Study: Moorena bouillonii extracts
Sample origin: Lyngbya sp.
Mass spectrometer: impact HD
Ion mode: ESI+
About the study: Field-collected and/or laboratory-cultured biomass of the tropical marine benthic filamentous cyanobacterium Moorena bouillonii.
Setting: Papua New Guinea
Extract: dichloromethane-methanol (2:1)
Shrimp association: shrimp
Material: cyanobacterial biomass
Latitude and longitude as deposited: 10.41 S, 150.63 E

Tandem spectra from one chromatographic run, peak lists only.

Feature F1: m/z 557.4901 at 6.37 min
moz:279.181 h:100
moz:280.183 h:17
moz:557.490 h:12

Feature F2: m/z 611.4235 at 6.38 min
moz:115.085 h:1
moz:163.052 h:1
moz:173.132 h:1
moz:175.113 h:1
moz:185.115 h:1
moz:214.145 h:1
moz:223.047 h:1
moz:225.027 h:1
moz:267.107 h:1
moz:268.250 h:1
moz:279.182 h:1
moz:283.250 h:1
moz:284.997 h:1
moz:285.997 h:1
moz:295.146 h:1
moz:299.054 h:1
moz:311.126 h:1
moz:355.063 h:6
moz:356.064 h:2
moz:357.056 h:1
moz:359.020 h:2
moz:360.024 h:1
moz:371.095 h:1
moz:423.359 h:1
moz:429.084 h:1
moz:445.114 h:1
moz:504.237 h:1
moz:557.497 h:1
moz:608.289 h:1
moz:608.527 h:1
moz:609.318 h:1
moz:611.423 h:100

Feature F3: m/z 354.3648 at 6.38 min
moz:116.079 h:4
moz:154.060 h:3
moz:230.126 h:3
moz:284.283 h:30
moz:285.288 h:4
moz:295.147 h:4
moz:354.365 h:100

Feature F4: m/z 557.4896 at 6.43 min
moz:279.181 h:100
moz:280.185 h:19
moz:557.484 h:7

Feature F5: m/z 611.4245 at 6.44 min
moz:80.918 h:2
moz:91.028 h:2
moz:167.033 h:2
moz:173.136 h:2
moz:223.050 h:2
moz:263.113 h:2
moz:279.179 h:2
moz:284.999 h:3
moz:285.995 h:2
moz:299.050 h:4
moz:319.218 h:2
moz:351.172 h:1
moz:355.062 h:11
moz:356.066 h:4
moz:357.063 h:2
moz:359.015 h:2
moz:361.020 h:2
moz:371.091 h:2
moz:372.094 h:2
moz:373.087 h:2
moz:429.078 h:2
moz:608.289 h:2
moz:609.321 h:3
moz:611.425 h:100

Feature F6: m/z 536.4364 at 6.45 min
moz:95.056 h:34
moz:105.042 h:60
moz:107.058 h:41
moz:109.074 h:31
moz:119.060 h:96
moz:121.075 h:75
moz:123.091 h:34
moz:133.077 h:70
moz:135.092 h:29
moz:143.062 h:42
moz:145.078 h:80
moz:147.094 h:71
moz:157.080 h:90
moz:159.095 h:70
moz:161.111 h:62
moz:169.081 h:45
moz:171.097 h:100
moz:173.112 h:56
moz:175.128 h:71
moz:177.144 h:55
moz:183.098 h:59
moz:185.113 h:65
moz:187.129 h:50
moz:189.144 h:34
moz:197.114 h:64
moz:199.130 h:41
moz:201.146 h:31
moz:203.162 h:38
moz:209.116 h:61
moz:211.131 h:42
moz:213.147 h:32
moz:223.132 h:37
moz:239.165 h:43
moz:267.198 h:46
moz:444.371 h:95
moz:445.374 h:38

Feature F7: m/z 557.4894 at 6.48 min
moz:279.181 h:100
moz:280.185 h:15
moz:557.488 h:11

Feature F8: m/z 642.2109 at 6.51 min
moz:73.014 h:7
moz:149.021 h:5
moz:207.014 h:4
moz:223.048 h:24
moz:224.048 h:5
moz:225.027 h:10
moz:237.065 h:77
moz:238.065 h:18
moz:239.068 h:8
moz:266.987 h:10
moz:281.040 h:14
moz:284.999 h:29
moz:285.998 h:11
moz:286.997 h:5
moz:297.071 h:6
moz:299.051 h:45
moz:300.051 h:13
moz:301.050 h:5
moz:341.009 h:7
moz:355.062 h:100
moz:356.063 h:35
moz:357.060 h:19
moz:358.060 h:5
moz:359.020 h:22
moz:360.021 h:9
moz:371.094 h:15
moz:372.093 h:7
moz:373.082 h:6
moz:429.083 h:9
moz:640.446 h:34

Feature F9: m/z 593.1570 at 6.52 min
moz:73.014 h:13
moz:91.028 h:7
moz:147.043 h:11
moz:149.021 h:20
moz:167.036 h:17
moz:168.037 h:4
moz:221.068 h:21
moz:222.070 h:4
moz:225.025 h:7
moz:239.079 h:39
moz:240.082 h:12
moz:241.078 h:5
moz:266.986 h:29
moz:267.986 h:8
moz:268.965 h:8
moz:281.040 h:19
moz:284.998 h:71
moz:285.998 h:19
moz:286.996 h:15
moz:299.051 h:53
moz:300.049 h:16
moz:301.048 h:5
moz:303.005 h:6
moz:344.969 h:10
moz:345.966 h:4
moz:355.062 h:100
moz:356.061 h:31
moz:357.059 h:16
moz:373.073 h:6
moz:400.979 h:7
moz:401.980 h:7
moz:415.030 h:6
moz:418.992 h:15
moz:419.990 h:9

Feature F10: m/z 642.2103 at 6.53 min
moz:73.014 h:9
moz:149.022 h:6
moz:167.035 h:6
moz:223.048 h:21
moz:224.049 h:5
moz:225.028 h:15
moz:237.065 h:78
moz:238.065 h:20
moz:239.076 h:9
moz:266.986 h:11
moz:281.039 h:12
moz:284.999 h:35
moz:285.999 h:8
moz:286.995 h:6
moz:297.071 h:6
moz:299.051 h:54
moz:300.051 h:15
moz:301.048 h:6
moz:303.011 h:4
moz:341.010 h:8
moz:355.062 h:100
moz:356.062 h:36
moz:357.060 h:18
moz:358.060 h:4
moz:359.021 h:25
moz:360.022 h:7
moz:371.093 h:17
moz:372.094 h:6
moz:373.078 h:5
moz:429.086 h:10
moz:430.085 h:5
moz:640.447 h:29

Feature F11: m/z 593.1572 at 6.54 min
moz:73.014 h:16
moz:147.043 h:10
moz:149.023 h:19
moz:167.035 h:23
moz:221.068 h:22
moz:222.070 h:5
moz:225.028 h:5
moz:239.081 h:43
moz:240.081 h:9
moz:241.080 h:5
moz:266.987 h:22
moz:267.984 h:6
moz:268.972 h:5
moz:281.038 h:15
moz:284.998 h:83
moz:285.999 h:20
moz:286.997 h:10
moz:299.051 h:46
moz:300.051 h:14
moz:301.046 h:10
moz:303.012 h:7
moz:344.966 h:12
moz:345.965 h:4
moz:355.061 h:100
moz:356.062 h:33
moz:357.058 h:20
moz:358.057 h:5
moz:400.980 h:7
moz:415.031 h:8
moz:418.992 h:15
moz:419.990 h:8

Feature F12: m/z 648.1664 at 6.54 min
moz:167.036 h:4
moz:223.046 h:4
moz:224.049 h:4
moz:225.040 h:4
moz:226.032 h:4
moz:227.023 h:4
moz:237.065 h:18
moz:238.064 h:17
moz:239.062 h:16
moz:240.063 h:7
moz:268.252 h:3
moz:268.982 h:3
moz:283.038 h:4
moz:284.997 h:5
moz:286.002 h:6
moz:286.995 h:7
moz:287.999 h:5
moz:299.051 h:10
moz:300.054 h:9
moz:301.048 h:17
moz:302.049 h:5
moz:303.049 h:3
moz:343.007 h:3
moz:355.063 h:9
moz:356.063 h:19
moz:357.060 h:31
moz:358.060 h:25
moz:359.055 h:8
moz:360.020 h:4
moz:361.020 h:6
moz:362.020 h:6
moz:363.018 h:3
moz:373.090 h:6
moz:374.091 h:5
moz:432.081 h:5
moz:648.167 h:100

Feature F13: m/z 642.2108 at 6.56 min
moz:73.014 h:7
moz:149.023 h:6
moz:167.035 h:7
moz:223.048 h:24
moz:224.049 h:5
moz:225.028 h:14
moz:237.065 h:89
moz:238.066 h:19
moz:239.066 h:9
moz:266.986 h:12
moz:281.040 h:15
moz:282.041 h:5
moz:284.998 h:39
moz:285.999 h:10
moz:286.997 h:6
moz:297.071 h:6
moz:299.051 h:52
moz:300.052 h:13
moz:301.050 h:8
moz:303.011 h:4
moz:341.009 h:8
moz:355.062 h:100
moz:356.063 h:34
moz:357.061 h:20
moz:359.021 h:26
moz:360.022 h:9
moz:361.018 h:5
moz:371.094 h:18
moz:372.094 h:6
moz:373.077 h:5
moz:429.084 h:10
moz:640.445 h:25

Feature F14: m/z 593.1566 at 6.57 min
moz:73.014 h:18
moz:91.027 h:5
moz:147.043 h:9
moz:149.023 h:21
moz:167.035 h:20
moz:221.069 h:19
moz:225.027 h:8
moz:239.080 h:46
moz:240.082 h:7
moz:241.078 h:5
moz:266.987 h:23
moz:267.988 h:5
moz:268.973 h:6
moz:281.040 h:17
moz:284.998 h:75
moz:285.998 h:17
moz:286.996 h:11
moz:299.051 h:46
moz:300.052 h:17
moz:301.048 h:10
moz:303.010 h:8
moz:326.957 h:4
moz:344.968 h:10
moz:355.061 h:100
moz:356.063 h:35
moz:357.061 h:14
moz:373.075 h:6
moz:400.977 h:10
moz:401.977 h:5
moz:415.031 h:8
moz:418.989 h:16
moz:419.989 h:8
moz:420.992 h:4

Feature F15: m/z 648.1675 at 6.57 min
moz:149.022 h:2
moz:223.049 h:5
moz:224.049 h:4
moz:225.044 h:4
moz:226.033 h:2
moz:227.023 h:3
moz:237.065 h:16
moz:238.065 h:10
moz:239.063 h:12
moz:240.065 h:5
moz:241.075 h:2
moz:268.983 h:3
moz:282.040 h:2
moz:283.039 h:3
moz:284.997 h:5
moz:285.998 h:6
moz:286.996 h:10
moz:288.000 h:4
moz:299.052 h:7
moz:300.055 h:5
moz:301.050 h:9
moz:302.050 h:4
moz:355.062 h:7
moz:356.061 h:13
moz:357.060 h:23
moz:358.060 h:18
moz:359.017 h:3
moz:359.058 h:7
moz:360.020 h:3
moz:361.018 h:7
moz:362.022 h:4
moz:372.096 h:2
moz:373.089 h:3
moz:374.091 h:4
moz:432.086 h:2
moz:648.167 h:100

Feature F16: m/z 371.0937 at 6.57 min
moz:73.014 h:31
moz:91.028 h:10
moz:107.057 h:10
moz:123.016 h:7
moz:132.040 h:5
moz:147.043 h:5
moz:149.022 h:6
moz:167.034 h:7
moz:265.016 h:6
moz:266.987 h:48
moz:267.985 h:17
moz:268.967 h:31
moz:281.037 h:12
moz:282.039 h:8
moz:283.019 h:14
moz:284.998 h:100
moz:285.996 h:17
moz:286.997 h:14
moz:299.051 h:35
moz:300.056 h:10
moz:303.005 h:10
moz:304.016 h:6
moz:355.059 h:10
moz:368.377 h:15
moz:368.423 h:18
moz:369.248 h:6
moz:369.383 h:7
moz:369.422 h:12

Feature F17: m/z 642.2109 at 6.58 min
moz:73.014 h:9
moz:149.022 h:6
moz:167.036 h:6
moz:223.048 h:24
moz:224.049 h:5
moz:225.028 h:15
moz:237.065 h:82
moz:238.066 h:19
moz:239.072 h:7
moz:266.987 h:12
moz:281.039 h:16
moz:284.998 h:37
moz:285.999 h:10
moz:286.996 h:6
moz:297.072 h:7
moz:299.051 h:49
moz:300.052 h:13
moz:301.049 h:7
moz:341.010 h:8
moz:355.062 h:100
moz:356.062 h:35
moz:357.060 h:20
moz:359.021 h:25
moz:360.021 h:8
moz:361.018 h:5
moz:371.094 h:15
moz:372.094 h:5
moz:373.079 h:5
moz:429.084 h:8
moz:430.084 h:4
moz:640.445 h:15

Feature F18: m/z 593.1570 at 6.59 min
moz:73.014 h:19
moz:91.027 h:5
moz:147.043 h:8
moz:149.022 h:23
moz:167.035 h:17
moz:221.069 h:21
moz:222.069 h:5
moz:225.029 h:7
moz:239.081 h:47
moz:240.082 h:11
moz:241.078 h:5
moz:266.987 h:26
moz:267.986 h:6
moz:268.967 h:6
moz:281.039 h:16
moz:282.039 h:5
moz:284.998 h:83
moz:285.998 h:19
moz:286.997 h:13
moz:299.051 h:50
moz:300.050 h:12
moz:301.048 h:8
moz:303.009 h:9
moz:344.967 h:8
moz:355.062 h:100
moz:356.062 h:37
moz:357.060 h:20
moz:400.978 h:10
moz:401.979 h:5
moz:415.032 h:7
moz:418.989 h:18
moz:419.991 h:7

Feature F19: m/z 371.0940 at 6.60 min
moz:73.014 h:35
moz:91.028 h:10
moz:109.039 h:4
moz:149.024 h:11
moz:167.036 h:12
moz:169.014 h:5
moz:209.060 h:4
moz:225.029 h:7
moz:237.092 h:5
moz:250.951 h:6
moz:265.010 h:6
moz:266.987 h:45
moz:267.988 h:12
moz:268.966 h:23
moz:269.979 h:5
moz:270.968 h:7
moz:281.041 h:23
moz:283.020 h:15
moz:284.999 h:100
moz:286.000 h:25
moz:286.993 h:14
moz:298.298 h:7
moz:299.051 h:50
moz:300.053 h:9
moz:301.048 h:6
moz:303.010 h:13
moz:355.065 h:11
moz:368.387 h:11
moz:368.420 h:14
moz:369.388 h:7
moz:369.417 h:6

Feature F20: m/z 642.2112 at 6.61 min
moz:73.014 h:9
moz:149.022 h:7
moz:167.035 h:8
moz:223.048 h:25
moz:224.049 h:5
moz:225.028 h:15
moz:237.065 h:80
moz:238.066 h:19
moz:239.069 h:8
moz:266.987 h:12
moz:281.039 h:16
moz:282.040 h:4
moz:284.998 h:37
moz:285.998 h:10
moz:286.997 h:7
moz:297.071 h:6
moz:299.051 h:49
moz:300.052 h:14
moz:301.050 h:7
moz:341.009 h:9
moz:355.062 h:100
moz:356.063 h:35
moz:357.060 h:20
moz:359.020 h:27
moz:360.021 h:8
moz:361.019 h:5
moz:371.093 h:16
moz:372.095 h:5
moz:373.081 h:5
moz:429.084 h:9
moz:640.445 h:14

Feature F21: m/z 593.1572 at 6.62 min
moz:73.014 h:19
moz:91.028 h:7
moz:147.043 h:8
moz:149.022 h:21
moz:167.035 h:25
moz:221.068 h:22
moz:222.070 h:6
moz:225.029 h:7
moz:239.081 h:49
moz:240.080 h:10
moz:266.988 h:23
moz:267.987 h:7
moz:268.969 h:7
moz:281.039 h:17
moz:282.039 h:7
moz:283.022 h:4
moz:284.998 h:84
moz:285.999 h:17
moz:286.996 h:11
moz:299.050 h:56
moz:300.052 h:16
moz:301.049 h:7
moz:303.010 h:9
moz:344.969 h:10
moz:355.062 h:100
moz:356.062 h:32
moz:357.061 h:20
moz:400.979 h:11
moz:401.982 h:5
moz:415.030 h:5
moz:418.991 h:17
moz:419.990 h:7

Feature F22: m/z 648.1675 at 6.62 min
moz:223.048 h:7
moz:224.047 h:4
moz:225.043 h:5
moz:226.029 h:3
moz:227.024 h:3
moz:237.064 h:19
moz:238.064 h:14
moz:239.064 h:17
moz:240.063 h:7
moz:241.061 h:3
moz:268.984 h:3
moz:283.037 h:4
moz:284.997 h:6
moz:285.998 h:7
moz:286.996 h:11
moz:287.997 h:5
moz:299.051 h:8
moz:300.052 h:9
moz:301.048 h:12
moz:302.050 h:6
moz:303.051 h:3
moz:355.061 h:11
moz:356.063 h:19
moz:357.060 h:33
moz:358.061 h:25
moz:359.022 h:3
moz:359.057 h:9
moz:360.023 h:4
moz:361.017 h:8
moz:362.021 h:5
moz:372.094 h:5
moz:373.093 h:4
moz:374.089 h:3
moz:375.075 h:2
moz:432.084 h:5
moz:648.166 h:100

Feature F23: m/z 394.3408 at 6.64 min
moz:134.072 h:14
moz:135.075 h:2
moz:322.244 h:2
moz:323.251 h:4
moz:324.255 h:1
moz:392.328 h:1
moz:394.341 h:100

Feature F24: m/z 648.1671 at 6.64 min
moz:73.013 h:3
moz:149.023 h:3
moz:223.050 h:5
moz:224.049 h:3
moz:225.045 h:4
moz:226.035 h:3
moz:237.065 h:18
moz:238.064 h:14
moz:239.062 h:19
moz:240.064 h:5
moz:241.068 h:3
moz:268.254 h:3
moz:268.984 h:4
moz:282.044 h:3
moz:283.036 h:3
moz:284.999 h:8
moz:285.998 h:6
moz:286.995 h:10
moz:287.998 h:3
moz:299.054 h:10
moz:300.051 h:10
moz:301.049 h:14
moz:302.048 h:5
moz:343.009 h:3
moz:355.065 h:11
moz:356.064 h:14
moz:357.060 h:30
moz:358.062 h:24
moz:359.063 h:7
moz:360.023 h:5
moz:361.019 h:7
moz:362.023 h:7
moz:373.091 h:6
moz:431.082 h:3
moz:432.080 h:3
moz:648.166 h:100

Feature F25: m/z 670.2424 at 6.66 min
moz:255.105 h:15
moz:283.250 h:84
moz:284.254 h:24
moz:311.283 h:100
moz:312.287 h:27
moz:356.240 h:18
moz:363.172 h:15
moz:374.258 h:55
moz:386.795 h:17
moz:613.507 h:23
moz:651.562 h:28
moz:667.596 h:25
moz:668.461 h:17
moz:668.557 h:46
moz:668.708 h:37

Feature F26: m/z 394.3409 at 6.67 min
moz:134.072 h:14
moz:135.075 h:2
moz:322.244 h:2
moz:323.251 h:4
moz:324.253 h:1
moz:394.340 h:100

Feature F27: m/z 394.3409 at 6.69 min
moz:134.072 h:15
moz:135.076 h:1
moz:322.244 h:3
moz:323.251 h:4
moz:324.254 h:1
moz:394.341 h:100

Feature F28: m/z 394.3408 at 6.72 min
moz:134.072 h:15
moz:135.076 h:2
moz:322.244 h:3
moz:323.251 h:4
moz:324.255 h:1
moz:394.341 h:100

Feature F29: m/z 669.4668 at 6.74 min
moz:90.945 h:1
moz:123.017 h:1
moz:173.133 h:1
moz:214.140 h:1
moz:283.252 h:3
moz:284.996 h:1
moz:295.140 h:1
moz:299.055 h:1
moz:311.286 h:3
moz:374.255 h:1
moz:469.320 h:1
moz:622.026 h:1
moz:666.519 h:2
moz:667.368 h:1
moz:667.497 h:2
moz:667.600 h:2
moz:669.467 h:100

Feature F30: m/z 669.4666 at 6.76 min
moz:107.062 h:1
moz:117.064 h:1
moz:132.077 h:1
moz:145.075 h:1
moz:173.132 h:4
moz:239.074 h:1
moz:250.207 h:1
moz:254.232 h:1
moz:283.253 h:2
moz:312.289 h:1
moz:355.063 h:1
moz:374.256 h:1
moz:394.343 h:3
moz:622.031 h:2
moz:666.504 h:2
moz:667.314 h:1
moz:667.504 h:1
moz:667.540 h:1
moz:667.591 h:1
moz:669.467 h:100

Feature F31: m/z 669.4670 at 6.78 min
moz:115.086 h:2
moz:124.059 h:1
moz:173.132 h:2
moz:197.058 h:1
moz:214.141 h:1
moz:231.178 h:1
moz:250.207 h:1
moz:251.113 h:1
moz:283.249 h:1
moz:284.802 h:1
moz:311.284 h:3
moz:374.261 h:2
moz:394.345 h:1
moz:395.342 h:1
moz:429.275 h:1
moz:557.499 h:1
moz:622.032 h:1
moz:650.553 h:1
moz:651.549 h:1
moz:666.327 h:1
moz:666.465 h:1
moz:666.586 h:1
moz:666.678 h:1
moz:667.317 h:1
moz:667.429 h:1
moz:667.582 h:1
moz:669.466 h:100

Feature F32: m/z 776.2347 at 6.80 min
moz:73.015 h:6
moz:149.023 h:7
moz:167.035 h:10
moz:223.048 h:32
moz:224.051 h:6
moz:225.027 h:12
moz:239.081 h:6
moz:266.986 h:7
moz:281.040 h:13
moz:282.040 h:6
moz:284.998 h:26
moz:286.000 h:7
moz:297.070 h:16
moz:299.051 h:53
moz:300.054 h:17
moz:301.050 h:8
moz:303.008 h:5
moz:341.009 h:16
moz:343.005 h:5
moz:355.062 h:100
moz:356.063 h:39
moz:357.060 h:24
moz:359.022 h:47
moz:360.021 h:11
moz:361.021 h:7
moz:371.094 h:26
moz:372.096 h:12
moz:373.085 h:10
moz:415.031 h:4
moz:429.084 h:23
moz:430.082 h:11
moz:431.079 h:8
moz:445.117 h:9
moz:503.105 h:5
moz:772.771 h:16
moz:773.776 h:12

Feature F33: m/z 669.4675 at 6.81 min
moz:115.084 h:2
moz:123.053 h:1
moz:132.077 h:1
moz:173.134 h:2
moz:185.115 h:1
moz:283.250 h:3
moz:284.254 h:1
moz:284.800 h:1
moz:299.051 h:1
moz:311.282 h:4
moz:355.062 h:2
moz:359.022 h:1
moz:374.255 h:1
moz:429.278 h:1
moz:650.540 h:1
moz:651.566 h:1
moz:666.484 h:1
moz:666.565 h:2
moz:667.445 h:1
moz:667.593 h:2
moz:669.466 h:100

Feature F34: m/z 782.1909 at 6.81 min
moz:223.050 h:7
moz:225.045 h:5
moz:226.026 h:2
moz:279.180 h:12
moz:280.181 h:2
moz:282.040 h:2
moz:283.043 h:2
moz:286.000 h:3
moz:286.998 h:4
moz:299.050 h:10
moz:300.055 h:2
moz:301.049 h:4
moz:302.047 h:2
moz:341.006 h:2
moz:342.999 h:2
moz:355.064 h:11
moz:356.062 h:11
moz:357.063 h:15
moz:358.061 h:7
moz:359.024 h:4
moz:359.055 h:6
moz:360.020 h:4
moz:361.024 h:7
moz:362.021 h:3
moz:372.091 h:2
moz:373.094 h:5
moz:374.091 h:2
moz:375.086 h:3
moz:430.083 h:4
moz:431.085 h:2
moz:432.088 h:4
moz:557.488 h:7
moz:779.522 h:2
moz:779.648 h:2
moz:780.642 h:4
moz:782.191 h:100

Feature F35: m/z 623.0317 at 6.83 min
moz:269.926 h:5
moz:289.932 h:6
moz:290.918 h:4
moz:331.945 h:10
moz:333.941 h:4
moz:351.952 h:9
moz:353.948 h:4
moz:393.964 h:21
moz:395.960 h:4
moz:413.973 h:14
moz:415.967 h:13
moz:455.984 h:17
moz:457.979 h:6
moz:475.991 h:20
moz:477.986 h:34
moz:478.982 h:4
moz:540.005 h:89
moz:541.008 h:9
moz:558.015 h:28
moz:559.018 h:4
moz:623.032 h:100

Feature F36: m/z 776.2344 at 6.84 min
moz:73.013 h:5
moz:147.042 h:5
moz:149.022 h:10
moz:167.034 h:10
moz:223.049 h:26
moz:224.047 h:7
moz:225.028 h:14
moz:239.080 h:5
moz:281.039 h:16
moz:284.999 h:33
moz:297.070 h:6
moz:299.050 h:48
moz:300.055 h:11
moz:301.046 h:8
moz:341.009 h:13
moz:355.062 h:100
moz:356.062 h:37
moz:357.062 h:20
moz:359.021 h:31
moz:360.021 h:14
moz:361.017 h:5
moz:371.093 h:31
moz:372.093 h:10
moz:373.087 h:10
moz:415.031 h:5
moz:416.027 h:4
moz:429.083 h:21
moz:430.086 h:12
moz:431.082 h:5
moz:445.115 h:7
moz:607.414 h:5
moz:772.771 h:11
moz:773.614 h:5
moz:773.772 h:13

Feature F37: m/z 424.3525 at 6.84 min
moz:114.102 h:4
moz:200.090 h:14
moz:312.222 h:100
moz:313.226 h:22
moz:352.255 h:6
moz:424.353 h:20

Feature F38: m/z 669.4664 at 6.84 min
moz:132.079 h:3
moz:167.036 h:2
moz:173.132 h:2
moz:221.068 h:2
moz:279.184 h:2
moz:283.252 h:4
moz:284.798 h:2
moz:284.993 h:2
moz:309.165 h:2
moz:311.284 h:5
moz:312.290 h:2
moz:329.142 h:2
moz:355.064 h:3
moz:374.261 h:2
moz:415.035 h:2
moz:416.265 h:1
moz:650.495 h:1
moz:650.557 h:2
moz:666.464 h:2
moz:666.564 h:1
moz:667.306 h:1
moz:667.381 h:2
moz:667.465 h:2
moz:667.564 h:1
moz:669.466 h:100

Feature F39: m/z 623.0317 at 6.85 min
moz:125.966 h:4
moz:269.925 h:5
moz:287.936 h:4
moz:289.933 h:6
moz:290.916 h:5
moz:291.928 h:4
moz:329.949 h:4
moz:331.945 h:10
moz:333.941 h:4
moz:351.953 h:8
moz:353.947 h:4
moz:373.957 h:4
moz:393.965 h:21
moz:395.961 h:4
moz:413.972 h:14
moz:415.967 h:13
moz:455.984 h:21
moz:457.980 h:7
moz:475.990 h:21
moz:477.986 h:34
moz:478.984 h:4
moz:540.005 h:91
moz:541.007 h:11
moz:558.015 h:29
moz:559.018 h:4
moz:623.033 h:100

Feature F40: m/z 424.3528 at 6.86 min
moz:200.090 h:14
moz:312.222 h:100
moz:313.226 h:26
moz:352.255 h:5
moz:424.353 h:25
